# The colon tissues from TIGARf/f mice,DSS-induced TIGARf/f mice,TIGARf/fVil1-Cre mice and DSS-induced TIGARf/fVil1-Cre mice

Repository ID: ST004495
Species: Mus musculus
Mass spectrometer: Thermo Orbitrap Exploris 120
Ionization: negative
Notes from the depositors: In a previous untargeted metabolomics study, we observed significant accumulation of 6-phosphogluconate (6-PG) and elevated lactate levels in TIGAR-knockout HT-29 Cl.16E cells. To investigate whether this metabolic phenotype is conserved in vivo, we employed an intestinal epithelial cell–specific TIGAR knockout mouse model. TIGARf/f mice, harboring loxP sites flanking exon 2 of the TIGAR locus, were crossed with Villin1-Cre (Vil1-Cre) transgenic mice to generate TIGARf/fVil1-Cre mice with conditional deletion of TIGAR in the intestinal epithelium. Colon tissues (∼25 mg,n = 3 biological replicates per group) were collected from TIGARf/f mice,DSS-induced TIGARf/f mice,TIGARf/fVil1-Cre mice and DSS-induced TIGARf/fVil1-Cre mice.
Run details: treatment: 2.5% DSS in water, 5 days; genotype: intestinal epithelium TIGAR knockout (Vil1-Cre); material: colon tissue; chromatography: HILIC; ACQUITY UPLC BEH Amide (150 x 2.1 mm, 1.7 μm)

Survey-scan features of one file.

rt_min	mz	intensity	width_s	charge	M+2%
1.08	361.3118	9.1e5	2	1	-
1.08	523.3018	3.6e5	1	-	-
1.08	521.2861	2.9e5	1	1	-
1.08	444.2727	2.1e5	1	-	-
1.08	488.1195	1.9e5	1	-	-
1.08	430.3535	1.8e5	3	-	-
1.08	403.1345	1.6e5	1	-	-
1.09	321.1319	1.3e6	2	1	-
1.09	135.0452	1.3e6	1	-	-
1.09	324.1066	8.1e5	1	-	-
1.09	154.0636	7.6e5	1	-	-
1.09	419.3137	4.8e5	2	1	-
1.09	351.3264	4.0e5	1	-	-
1.09	330.7621	3.3e5	1	-	-
1.09	328.7644	3.1e5	1	-	-
1.09	182.0584	3.0e5	1	-	-
1.09	442.2571	2.6e5	2	-	-
1.09	213.1860	2.5e5	2	-	-
1.09	297.2437	2.3e5	3	-	-
1.09	403.2121	1.2e6	1	1	-
1.09	487.1973	7.6e5	1	1	-
1.09	223.0283	7.3e5	2	-	-
1.09	415.2830	6.8e5	2	1	-
1.09	437.2669	6.2e5	1	-	-
1.09	343.1910	5.7e5	1	1	-
1.09	339.3268	4.7e5	2	1	-
1.09	593.3825	3.7e5	1	-	-
1.09	167.1441	3.3e5	2	-	-
1.09	417.2986	3.2e5	2	-	-
1.09	713.5489	2.7e5	1	-	-
1.09	193.0870	2.1e5	2	-	-
1.09	261.0884	1.8e5	1	-	-
1.10	209.9900	8.5e5	4	-	-
1.10	427.2518	7.0e5	1	-	-
1.10	767.5206	6.4e5	1	1	-
1.10	227.2016	4.5e5	4	-	-
1.10	498.2447	4.1e5	1	-	-
1.10	150.0019	4.1e5	1	-	-
1.10	577.2737	3.8e5	1	-	-
1.10	511.2440	3.4e5	1	-	-
1.10	709.5177	3.3e5	1	-	-
1.10	711.5327	2.9e5	1	-	-
1.10	759.4472	2.5e5	1	-	-
1.10	525.3923	2.3e5	1	-	-
1.10	689.5476	2.1e5	1	-	-
1.10	146.0248	1.3e6	1	-	-
1.10	396.2514	1.2e6	1	1	-
1.10	389.2224	8.3e5	1	-	-
1.10	701.4923	5.5e5	2	-	-
1.10	432.2153	4.3e5	1	-	-
1.10	148.0404	3.2e5	1	-	-
1.10	321.2799	2.5e5	1	-	-
1.10	135.9710	2.4e5	3	-	-
1.10	199.1704	2.3e5	7	-	-
1.10	471.1824	2.2e5	1	-	-
1.10	471.2706	2.1e5	1	-	-
1.10	254.1468	1.8e5	3	-	-
1.10	400.2459	1.6e5	1	-	-
1.10	661.5167	1.4e6	1	1	-
1.10	319.2643	1.1e6	1	-	-
1.10	683.5016	9.9e5	1	-	-
1.10	741.5044	4.2e5	1	-	-
1.10	393.2986	2.4e5	1	-	-
1.11	637.5183	1.3e6	1	1	27
1.11	403.2253	1.2e6	1	-	-
1.11	370.2359	9.5e5	1	-	-
1.11	219.1059	7.4e5	1	-	-
1.11	259.0836	6.9e5	1	-	-
1.11	251.0960	6.3e5	1	-	-
1.11	414.2256	5.8e5	2	-	-
1.11	317.2490	5.0e5	1	-	-
1.11	549.3201	4.1e5	1	-	-
1.11	297.2800	1.2e6	2	-	-
1.11	401.2357	7.8e5	1	-	-
1.11	76.3128	7.0e5	1	-	-
1.11	471.2213	2.5e5	1	-	-
1.12	377.2357	1.0e6	2	-	-
1.12	366.2255	9.1e5	2	-	-
1.12	293.2486	8.3e5	2	-	-
1.12	647.4437	7.7e5	1	-	-
1.12	401.2098	1.0e6	2	-	-
1.12	368.2207	9.9e5	2	-	-
1.12	70.3127	7.9e5	1	-	-
1.12	625.4589	6.8e5	1	-	-
1.12	317.1609	4.3e5	2	-	-
1.13	589.5174	1.1e6	1	-	-
1.13	645.4285	9.1e5	2	-	-
1.13	379.2513	8.5e5	2	-	-
1.13	403.1575	8.4e5	1	-	-
1.13	567.5342	7.6e5	1	-	-
1.13	269.1394	7.5e5	4	-	-
1.13	399.2173	5.2e5	3	-	-
1.13	711.4570	4.6e5	2	-	-
1.13	129.0557	4.2e5	3	-	-
1.13	203.0738	4.2e5	3	-	-
1.13	119.9470	4.0e5	17	-	-
1.13	236.1053	3.3e5	4	-	-
1.14	559.4715	1.4e6	2	-	-
1.14	498.3545	9.2e5	3	-	-
1.14	377.2093	8.7e5	2	-	-
